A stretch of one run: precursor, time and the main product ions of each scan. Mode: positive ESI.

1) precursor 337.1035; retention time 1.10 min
97.8624 1.17; 131.1326 3.49; 275.2718 2.72; 306.1667 0.71; 313.0164 1.75; 322.0197 1.17; 329.2090 3.95; 335.2630 2.27; 337.0988 100.00

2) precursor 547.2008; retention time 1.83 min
137.1006 4.42; 233.0827 30.47; 237.1831 4.42; 311.0607 18.68; 337.0698 19.41; 337.1062 100.00; 338.0800 6.63; 338.1117 23.58; 340.2217 7.12; 375.0375 4.42; 400.3651 4.42; 465.5695 4.42; 524.6846 4.42; 529.0345 8.36

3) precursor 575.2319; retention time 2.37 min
233.0793 33.57; 261.1055 35.25; 261.1892 4.11; 262.0714 8.45; 262.1265 17.40; 313.0355 14.98; 321.2118 12.56; 337.0376 28.49; 337.1046 100.00; 338.0976 21.50; 339.0862 12.81; 365.1343 94.92; 366.0850 11.35; 366.1446 28.74; 367.1160 11.83; 368.1415 11.60; 401.9770 4.35; 539.1750 15.70

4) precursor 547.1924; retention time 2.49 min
207.0298 6.38; 233.0370 4.50; 233.0718 10.77; 283.0065 7.43; 311.2313 4.18; 336.1741 6.70; 337.1020 100.00; 338.0372 5.23; 338.1064 21.55; 339.1099 8.47; 499.1148 4.50; 513.1945 4.18

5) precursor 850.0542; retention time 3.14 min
212.9810 9.11; 227.9260 16.10; 228.9115 9.32; 245.8194 9.32; 277.9626 11.87; 299.8900 12.29; 432.9468 11.65; 471.9763 9.95; 496.9112 9.75; 511.3094 9.75; 523.9699 9.53; 551.4035 11.23; 564.9913 9.11; 675.7906 13.98; 675.8392 10.38; 675.9839 11.02; 695.9943 10.60; 807.7923 15.04; 807.9048 22.46; 808.0020 100.00; 808.9560 18.01; 850.0657 27.32

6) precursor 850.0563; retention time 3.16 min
163.0845 11.01; 246.8827 10.29; 319.0233 9.20; 319.7459 8.84; 338.8256 9.20; 359.9309 9.56; 369.9391 11.01; 421.9609 9.56; 428.1559 11.91; 440.9631 9.56; 491.9565 12.63; 523.9241 8.84; 595.4627 13.17; 604.4454 12.82; 676.0055 12.82; 693.9166 10.11; 807.7829 10.29; 807.8569 18.41; 808.0026 100.00; 808.9584 14.62; 809.0057 26.54; 850.0509 50.20

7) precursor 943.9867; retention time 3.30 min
268.9268 5.66; 305.0729 16.66; 334.8593 5.66; 343.1919 22.96; 425.0343 17.61; 433.9520 8.81; 464.0995 9.75; 483.9897 9.44; 501.8775 5.98; 598.0892 10.69; 610.9489 12.89; 634.3160 11.63; 637.3235 14.78; 638.3352 7.86; 661.3422 17.61; 663.3170 27.05; 663.3619 36.47; 665.3652 16.66; 832.9136 10.69; 901.9622 13.53; 903.0256 11.32; 943.9946 100.00

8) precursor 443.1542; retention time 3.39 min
143.9139 5.49; 179.0542 15.55; 182.9330 5.79; 233.0228 10.97; 233.0763 100.00; 234.0920 10.67; 234.8494 5.79; 255.0669 14.64; 257.1261 10.67; 276.0330 10.67; 281.1373 18.60; 360.2518 12.81; 373.2365 20.12; 431.1705 5.49

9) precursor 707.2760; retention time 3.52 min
180.0051 5.22; 238.0078 6.74; 267.0556 5.73; 333.9998 7.64; 337.1158 11.58; 337.1754 6.11; 365.0876 12.08; 365.1321 100.00; 365.2255 7.76; 366.1367 19.97; 367.0858 5.60; 389.0538 6.99; 391.0573 6.62; 407.0495 8.14; 408.0704 5.85; 409.0693 6.74; 419.0849 5.98; 453.2921 5.85; 496.0568 5.98; 518.1364 6.23; 561.2721 6.87; 579.9448 6.87

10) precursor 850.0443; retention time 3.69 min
175.9936 9.25; 242.9882 13.96; 248.9111 10.94; 295.9379 9.81; 299.9215 10.38; 301.9379 11.13; 331.2147 9.63; 339.9201 10.57; 340.8963 10.00; 359.9509 9.81; 391.0531 14.90; 391.9030 9.63; 513.2408 10.00; 568.5878 10.57; 569.1916 11.13; 636.0948 10.94; 675.9443 10.38; 675.9869 21.51; 695.7649 12.07; 807.9858 100.00; 808.9933 32.45; 850.0555 58.89

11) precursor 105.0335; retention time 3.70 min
105.0023 14.89; 105.0322 100.00

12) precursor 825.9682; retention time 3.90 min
175.1142 12.47; 203.0463 11.51; 233.0695 11.99; 259.9125 10.55; 264.8761 14.62; 305.0473 12.47; 326.1732 12.95; 337.9068 14.15; 346.9416 15.83; 357.2251 13.43; 412.9332 14.62; 466.9538 12.95; 485.0578 12.47; 512.9609 11.75; 534.0309 15.59; 546.3472 10.79; 569.0308 12.71; 581.9192 13.90; 667.3712 10.79; 693.9106 14.39; 712.9670 15.34; 825.9601 100.00

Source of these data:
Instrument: maXis
Run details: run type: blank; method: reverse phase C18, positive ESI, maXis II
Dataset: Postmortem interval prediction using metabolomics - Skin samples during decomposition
